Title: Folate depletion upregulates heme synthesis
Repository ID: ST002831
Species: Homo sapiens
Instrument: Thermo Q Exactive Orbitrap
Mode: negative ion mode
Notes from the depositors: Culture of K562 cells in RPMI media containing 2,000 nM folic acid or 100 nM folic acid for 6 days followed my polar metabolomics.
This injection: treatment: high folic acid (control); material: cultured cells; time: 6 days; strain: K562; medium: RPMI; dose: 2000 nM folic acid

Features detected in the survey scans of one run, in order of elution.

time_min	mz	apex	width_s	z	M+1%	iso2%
4.87	194.046	8.5e4	22	-	-	-
4.89	220.046	6.2e5	24	-	-	-
4.91	139.015	7.5e5	17	-	-	-
4.91	351.057	4.7e5	19	-	-	-
4.91	229.046	3.4e5	23	-	-	-
4.91	289.056	3.2e5	41	-	-	-
4.91	283.057	1.5e5	24	-	-	-
4.91	310.081	7.7e4	15	-	-	-
4.94	212.056	6.8e5	19	-	-	-
4.94	311.088	3.6e5	17	1	13	-
4.94	105.019	2.2e5	37	-	-	-
4.94	213.051	2.0e5	22	-	-	-
4.94	341.099	1.6e5	15	-	-	-
4.94	220.178	1.2e5	42	-	-	-
4.94	328.067	1.2e5	33	-	-	-
4.94	327.083	1.0e5	26	-	-	-
4.94	318.047	1.0e5	27	-	-	-
4.94	113.996	9.6e4	15	-	-	-
4.94	199.036	9.5e4	33	-	-	-
4.94	124.040	8.6e4	58	-	-	-
4.94	261.061	8.1e4	20	-	-	-
4.94	204.040	8.1e4	28	-	-	-
4.96	299.088	1.1e5	35	1	7	-
4.96	375.105	8.5e4	41	-	-	-
4.98	182.009	4.3e5	15	-	-	-
4.98	112.988	3.0e5	17	-	-	-
4.98	212.033	3.0e5	28	-	-	-
4.98	172.061	2.9e5	24	-	-	-
4.98	125.036	2.3e5	48	-	-	-
4.98	91.022	2.0e5	82	-	-	-
4.98	321.046	1.7e5	25	-	-	-
4.98	249.061	1.7e5	24	-	-	-
4.98	115.040	1.6e5	24	-	-	-
4.98	205.160	1.3e5	78	-	-	-
4.98	183.018	1.1e5	30	-	-	-
4.98	197.009	1.0e5	37	-	-	-
4.98	170.009	8.8e4	41	-	-	-
4.98	135.971	8.0e4	108	-	-	-
4.98	238.035	7.8e4	26	-	-	-
5.01	86.025	2.9e5	26	-	-	-
5.01	260.041	1.9e5	43	-	-	-
5.01	319.078	1.8e5	21	-	-	-
5.01	242.030	1.4e5	32	-	-	-
5.01	197.020	1.2e5	22	-	-	-
5.01	236.077	1.2e5	26	-	-	-
5.01	377.036	8.8e4	20	-	-	-
5.01	211.044	8.4e4	32	-	-	-
5.01	287.052	8.0e4	27	-	-	-
5.01	335.081	7.8e4	23	-	-	-
5.05	288.072	7.6e5	33	-	-	-
5.05	240.051	6.9e5	36	1	11	-
5.05	193.014	3.2e5	26	-	-	-
5.05	109.029	2.7e5	24	-	-	-
5.05	213.051	2.0e5	15	-	-	-
5.05	240.070	2.0e5	25	-	-	-
5.05	195.030	1.6e5	33	-	-	-
5.05	112.040	1.5e5	45	-	-	-
5.05	266.028	1.2e5	25	-	-	-
5.05	248.041	9.1e4	18	-	-	-
5.05	427.061	8.3e4	20	-	-	-
5.05	363.068	7.8e4	21	-	-	-
5.05	180.027	7.7e4	22	-	-	-
5.09	140.035	6.4e5	28	-	-	-
5.09	137.024	5.3e5	24	-	-	-
5.09	334.078	4.8e5	34	-	-	-
5.09	385.041	4.0e5	22	-	-	-
5.09	311.041	3.7e5	38	1	18	-
5.09	177.040	3.2e5	26	-	-	-
5.09	172.958	3.0e5	9	-	-	-
5.09	247.063	2.1e5	6	-	-	-
5.09	341.070	1.9e5	10	-	-	-
5.09	232.924	1.4e5	11	-	-	-
5.12	136.028	7.4e5	15	1	8	-
5.12	228.051	6.7e5	36	-	-	-
5.12	361.061	6.6e5	30	1	20	-
5.12	179.525	4.1e5	41	-	-	-
5.12	290.051	1.8e5	34	-	-	-
5.12	265.056	1.8e5	30	-	-	-
5.12	141.019	1.5e5	43	-	-	-
5.12	224.017	1.5e5	20	-	-	-
5.12	279.014	1.2e5	23	-	-	-
5.12	167.035	1.2e5	32	-	-	-
5.12	259.093	1.1e5	27	-	-	-
5.12	289.075	1.1e5	24	-	-	-
5.12	87.045	9.4e4	91	-	-	-
5.12	231.984	9.2e4	26	-	-	-
5.12	257.030	8.4e4	30	-	-	-
5.16	205.035	6.3e5	22	1	8	-
5.16	210.002	3.5e5	26	-	-	-
5.16	116.035	3.3e5	43	-	-	-
5.16	266.043	2.5e5	28	-	-	-
5.16	331.078	2.5e5	44	-	-	-
5.16	411.078	2.0e5	24	1	20	-
5.16	322.078	1.6e5	37	-	-	-
5.16	178.014	7.9e4	28	-	-	-
5.18	302.051	1.8e5	38	-	-	-
5.20	251.060	2.0e5	27	-	-	-
5.20	337.066	2.0e5	26	1	7	-
5.20	349.041	1.7e5	24	-	-	-
5.20	295.057	1.6e5	23	-	-	-
5.20	231.051	1.3e5	28	-	-	-
5.20	314.088	1.2e5	25	-	-	-
5.20	228.015	1.1e5	12	-	-	-
5.20	239.140	9.9e4	61	-	-	-
5.20	122.967	9.4e4	76	-	-	-
5.20	116.959	8.6e4	74	-	-	-
5.23	247.064	1.3e5	9	-	-	-
5.27	159.041	7.8e5	26	-	-	-
5.27	247.045	1.6e5	27	-	-	-
5.27	153.067	1.2e5	15	-	-	-
5.27	262.056	9.4e4	22	-	-	-
5.27	328.046	8.5e4	13	-	-	-
5.29	373.089	2.5e5	23	1	18	-
5.30	246.062	7.0e5	16	-	-	-
5.30	230.030	4.6e5	22	-	-	-
5.30	225.040	3.9e5	26	1	11	-
5.30	245.078	3.6e5	14	1	8	-
5.30	100.988	1.4e5	26	-	-	-
5.30	281.030	1.2e5	30	-	-	-
5.30	439.099	1.0e5	24	-	-	-
5.30	220.179	1.0e5	13	-	-	-
5.30	217.046	9.9e4	35	-	-	-
5.30	294.054	9.6e4	24	-	-	-
5.30	125.024	8.4e4	32	-	-	-
5.30	360.070	8.1e4	39	-	-	-
5.30	74.025	8.1e4	30	-	-	-
5.34	171.041	2.3e5	24	-	-	-
5.34	96.977	1.3e5	76	-	-	-
5.34	130.081	1.2e5	11	-	-	-
5.34	420.079	1.0e5	16	-	-	-
5.34	401.083	9.4e4	14	-	-	-
5.36	251.003	8.3e4	12	-	-	-
5.38	137.104	7.9e5	9	-	-	-
5.38	160.061	7.0e5	30	-	-	-
5.38	127.051	3.2e5	19	-	-	-
5.38	478.084	2.7e5	13	1	22	-
5.38	197.046	2.4e5	28	-	-	-
5.38	255.062	2.1e5	25	-	-	-
5.38	130.091	2.0e5	15	-	-	-
5.38	165.040	1.6e5	106	-	-	-
5.38	406.080	1.6e5	14	1	21	-
5.38	287.088	1.0e5	9	-	-	-
5.38	193.025	9.7e4	28	-	-	-
5.38	303.053	9.4e4	11	-	-	-
5.38	200.056	9.1e4	41	-	-	-
5.38	217.083	8.1e4	26	-	-	-
5.41	88.004	7.3e5	28	-	-	-
5.41	144.030	4.6e5	39	-	-	-
5.41	109.041	4.0e5	15	-	-	-
5.41	130.092	2.5e5	15	-	-	-
5.41	563.089	1.6e5	48	-	-	-
5.41	199.170	1.4e5	130	-	-	-
5.41	348.057	1.1e5	11	-	-	-
5.41	152.035	1.1e5	61	-	-	-
5.41	169.062	1.1e5	43	-	-	-
5.41	196.061	8.3e4	28	-	-	-
5.45	166.054	6.1e5	285	-	-	-
5.45	146.046	2.3e5	52	-	-	-
5.45	134.046	2.2e5	48	-	-	-
5.45	132.091	1.7e5	15	-	-	-
5.45	131.084	1.6e5	17	-	-	-
5.45	176.020	1.4e5	19	-	-	-
5.45	248.973	1.1e5	85	-	-	-
5.45	132.094	9.2e4	13	-	-	-
5.45	393.067	8.9e4	18	-	-	-
5.45	317.051	8.9e4	35	-	-	-
5.45	311.013	8.8e4	29	-	-	-
5.48	373.041	4.1e5	29	1	25	-
5.48	130.082	2.4e5	15	-	-	-
5.48	225.052	2.1e5	40	-	-	-
5.48	443.046	1.9e5	10	-	-	-
5.48	254.078	1.9e5	42	1	19	-
5.48	200.006	1.5e5	32	-	-	-
5.48	413.036	1.3e5	13	-	-	-
5.48	157.062	8.3e4	19	-	-	-
5.52	160.025	1.8e5	35	-	-	-
5.52	156.023	1.8e5	13	-	-	-
5.52	72.993	7.7e4	13	-	-	-
5.56	156.024	2.0e5	17	-	-	-
5.56	303.036	1.6e5	6	-	-	-
5.56	156.036	1.5e5	41	-	-	-
5.56	89.021	1.0e5	15	-	-	-
5.56	91.029	9.7e4	35	-	-	-
5.59	219.175	6.4e5	236	-	-	-
5.59	139.999	2.8e5	39	-	-	-
5.59	100.040	2.4e5	32	-	-	-
5.59	141.030	2.4e5	17	-	-	-
5.59	80.014	2.1e5	22	-	-	-
5.59	201.017	2.0e5	37	-	-	-
5.59	173.057	1.8e5	17	-	-	-
5.59	154.051	1.6e5	52	-	-	-
5.59	412.052	1.4e5	36	-	-	-
5.59	419.094	9.7e4	28	-	-	-
5.63	433.073	8.0e5	14	1	18	8
5.63	161.981	4.1e5	39	-	-	-
5.63	222.002	2.9e5	34	-	-	-
5.63	73.029	2.3e5	41	-	-	-
5.63	96.993	2.2e5	39	-	-	-
5.63	104.035	1.4e5	22	-	-	-
5.66	101.024	6.6e5	43	-	-	-
5.66	200.010	5.4e5	35	-	-	-
5.66	200.012	4.6e5	37	-	-	-
5.66	189.976	1.0e5	41	-	-	-
5.66	89.021	9.9e4	9	-	-	-
5.66	97.017	9.4e4	39	-	-	-
5.66	184.061	7.9e4	17	-	-	-
5.70	90.028	4.9e5	37	-	-	-
5.70	232.046	2.7e5	16	-	-	-
5.70	646.040	1.4e5	21	1	36	5
5.70	157.027	1.1e5	39	-	-	-
5.70	199.945	1.0e5	26	-	-	-
5.70	401.020	8.5e4	24	-	-	-
5.70	156.039	8.2e4	28	-	-	-
5.74	403.052	3.9e5	35	-	-	-
5.77	187.042	7.9e5	26	1	10	-
5.77	385.041	2.5e5	5	-	-	-
5.79	247.063	8.8e4	9	-	-	-
5.81	186.045	2.4e5	26	-	-	-
5.81	130.092	1.2e5	13	-	-	-
5.81	399.068	1.2e5	41	1	32	-
5.81	275.088	1.2e5	37	-	-	-
5.81	129.092	9.9e4	108	-	-	-
5.81	389.084	9.5e4	31	-	-	-
5.81	185.112	8.0e4	52	-	-	-
5.81	89.027	7.7e4	19	-	-	-
5.84	137.104	6.9e5	11	-	-	-
5.84	200.030	4.2e5	22	-	-	-
5.84	171.041	1.7e5	15	-	-	-
5.84	476.116	1.4e5	17	-	-	-
5.84	200.032	1.2e5	15	-	-	-
5.84	132.091	1.0e5	19	-	-	-
5.84	362.036	7.9e4	28	-	-	-
5.84	434.105	7.9e4	13	-	-	-
5.86	267.073	9.4e4	16	-	-	-
5.88	161.009	5.3e5	43	-	-	-
5.88	111.020	2.0e5	35	-	-	-
5.88	326.172	1.3e5	16	1	19	-
5.88	190.036	1.1e5	26	-	-	-
5.88	131.084	8.1e4	15	-	-	-
5.90	391.063	1.4e5	25	1	15	-
5.92	199.025	3.9e5	33	-	-	-
5.92	186.004	7.7e4	56	-	-	-
5.99	385.041	1.2e5	4	-	-	-
6.03	228.015	1.6e5	38	-	-	-
6.03	434.058	1.3e5	20	-	-	-
6.06	155.002	8.0e4	26	-	-	-
6.10	430.074	2.1e5	12	1	18	-
6.10	373.985	1.8e5	14	1	12	-
6.13	229.046	2.7e5	15	-	-	-
6.13	378.068	1.5e5	15	-	-	-
6.13	218.067	1.0e5	17	-	-	-
6.17	276.072	4.5e5	17	-	-	-
6.17	258.025	2.5e5	29	-	-	-
6.17	300.072	1.9e5	27	-	-	-
6.17	214.119	1.9e5	20	-	-	-
6.17	199.036	1.3e5	39	-	-	-
6.21	193.035	3.6e5	48	-	-	-
6.21	260.077	1.0e5	25	-	-	-
6.21	265.056	9.9e4	25	1	15	-
6.21	295.067	8.3e4	24	-	-	-
6.24	201.088	3.2e5	15	-	-	-
6.24	284.997	2.9e5	19	-	-	-
6.24	225.064	1.3e5	19	-	-	-
6.32	345.083	2.2e5	20	1	20	-
6.32	233.021	9.0e4	13	-	-	-
6.35	223.036	2.6e5	25	-	-	-
6.39	146.966	2.3e5	15	-	-	-
6.39	214.048	1.4e5	13	-	-	-
6.42	215.067	2.2e5	15	-	-	-
6.42	268.094	1.5e5	21	1	15	-
6.42	157.062	8.2e4	17	-	-	-
6.46	141.017	8.9e4	24	-	-	-
6.50	283.057	6.4e5	10	1	12	-
6.50	364.089	1.8e5	11	-	-	-
6.50	90.971	1.4e5	63	-	-	-
6.50	217.083	1.4e5	13	-	-	-
6.50	299.088	1.3e5	7	1	14	-
6.50	213.013	1.1e5	9	-	-	-
6.50	139.051	9.1e4	19	-	-	-
6.50	327.081	9.1e4	14	1	18	-
6.50	155.002	8.7e4	24	-	-	-
6.50	361.089	7.8e4	13	-	-	-
6.52	307.067	1.1e5	32	-	-	-
6.53	150.017	2.6e5	9	-	-	-
6.53	240.099	1.3e5	10	-	-	-
6.53	391.052	9.6e4	8	-	-	-
6.53	127.040	8.4e4	37	-	-	-
6.53	368.062	8.2e4	12	-	-	-
6.53	174.992	8.1e4	24	-	-	-
6.55	231.062	2.3e5	7	-	-	-
6.57	154.015	5.4e5	11	-	-	-
6.57	293.051	3.1e5	10	-	-	-
6.57	597.121	2.9e5	5	1	43	-
6.57	357.046	2.8e5	9	1	18	-
6.57	301.068	2.6e5	8	1	14	-
6.57	349.018	2.5e5	6	-	-	-
6.57	187.072	2.5e5	9	-	-	-
6.57	226.035	2.2e5	11	-	-	-
6.57	313.068	2.0e5	8	-	-	-
6.57	131.046	2.0e5	9	-	-	-
6.57	372.057	1.8e5	10	-	-	-
6.57	295.066	1.7e5	11	-	-	-
6.57	539.162	1.7e5	5	-	-	-
6.57	220.179	1.3e5	9	-	-	-
6.57	227.067	1.2e5	4	-	-	-
6.57	255.062	1.1e5	27	-	-	-
6.57	619.105	1.0e5	5	-	-	-
6.57	268.022	9.9e4	9	-	-	-
6.57	259.093	9.7e4	8	-	-	-
6.57	242.078	8.8e4	16	-	-	-
6.57	339.047	8.5e4	6	-	-	-
6.57	248.077	8.3e4	5	-	-	-
6.57	249.061	7.7e4	9	-	-	-
6.59	335.062	2.9e5	11	-	-	-
6.59	246.062	1.3e5	13	-	-	-
6.59	677.065	9.3e4	5	-	-	-
6.59	291.060	8.8e4	8	-	-	-
6.59	271.057	7.9e4	8	-	-	-
6.60	239.019	7.4e5	7	1	15	-
6.60	331.078	7.4e5	8	1	11	-
6.60	111.020	6.0e5	11	-	-	-
6.60	155.009	5.4e5	11	-	-	-
6.60	169.025	5.2e5	11	-	-	-
6.60	125.035	4.8e5	11	-	-	-
6.60	116.035	4.7e5	11	-	-	-
6.60	173.009	4.5e5	15	-	-	-
6.60	267.014	4.2e5	7	-	-	-
6.60	334.078	3.5e5	10	1	6	-
6.60	351.057	3.3e5	11	-	-	-
6.60	413.036	3.3e5	7	-	-	-
6.60	250.056	3.2e5	9	-	-	-
6.60	241.083	3.2e5	8	-	-	-
6.60	295.009	2.9e5	8	-	-	-
6.60	356.062	2.9e5	14	-	-	-
6.60	126.020	2.8e5	11	-	-	-
6.60	81.760	2.7e5	11	-	-	-
6.60	256.046	2.7e5	18	-	-	-
6.60	245.041	2.6e5	4	-	-	-
6.60	74.025	2.4e5	9	-	-	-
6.60	272.041	2.3e5	16	-	-	-
6.60	232.046	2.2e5	6	-	-	-
6.60	563.090	2.0e5	11	1	12	-
6.60	286.057	1.9e5	10	-	-	-
6.60	216.051	1.9e5	9	-	-	-
6.60	217.035	1.9e5	9	-	-	-
6.60	304.067	1.8e5	8	-	-	-
6.60	170.009	1.7e5	9	-	-	-
6.60	139.015	1.7e5	6	-	-	-
6.60	223.046	1.7e5	7	-	-	-
6.60	230.030	1.6e5	6	-	-	-
6.60	112.004	1.4e5	9	-	-	-
6.60	145.050	1.4e5	9	-	-	-
6.60	285.061	1.2e5	6	-	-	-
6.60	302.034	1.2e5	9	-	-	-
6.60	174.041	1.1e5	9	-	-	-
6.60	98.025	1.1e5	9	-	-	-
6.60	236.105	1.1e5	8	-	-	-
6.60	374.074	1.0e5	8	-	-	-
6.60	289.056	1.0e5	8	-	-	-
6.60	239.140	1.0e5	11	-	-	-
6.60	389.072	1.0e5	13	-	-	-
6.60	244.018	1.0e5	10	-	-	-
6.60	270.074	1.0e5	12	-	-	-
6.60	537.049	1.0e5	5	-	-	-
6.60	314.052	1.0e5	6	-	-	-
6.60	357.057	9.9e4	9	-	-	-
6.60	341.099	8.9e4	17	-	-	-
6.60	268.046	8.7e4	9	-	-	-
6.60	414.067	8.6e4	6	-	-	-
6.60	298.057	8.5e4	9	-	-	-
6.60	303.084	8.4e4	8	-	-	-
6.60	561.146	8.1e4	5	-	-	-
6.60	251.067	7.7e4	8	-	-	-
6.62	385.041	5.1e5	4	1	19	-
6.62	303.035	2.6e5	10	-	-	-
6.62	288.072	1.4e5	10	-	-	-
6.64	250.020	3.9e5	8	-	-	-
6.64	187.042	3.5e5	13	-	-	-
6.64	271.046	3.3e5	14	1	5	-
6.64	260.041	3.0e5	14	-	-	-
6.64	274.056	2.3e5	13	-	-	-
6.64	413.013	2.1e5	12	-	-	-
6.64	119.035	2.1e5	13	-	-	-
6.64	313.020	2.1e5	12	-	-	-
6.64	189.040	2.0e5	9	-	-	-
6.64	332.062	1.8e5	19	-	-	-
6.64	138.020	1.5e5	9	-	-	-
6.64	225.040	1.5e5	6	-	-	-
6.64	398.113	1.4e5	12	-	-	-
6.64	326.873	1.4e5	4	-	-	-
6.64	233.154	1.2e5	27	-	-	-
6.64	331.067	1.1e5	11	-	-	-
6.64	341.062	1.1e5	9	-	-	-
6.64	343.049	1.1e5	4	-	-	-
6.64	326.029	9.1e4	6	-	-	-
6.64	281.249	8.9e4	6	-	-	-
6.64	256.958	8.6e4	4	-	-	-
6.64	326.052	8.4e4	10	-	-	-
6.64	318.082	8.1e4	11	-	-	-
6.64	301.056	8.0e4	15	-	-	-
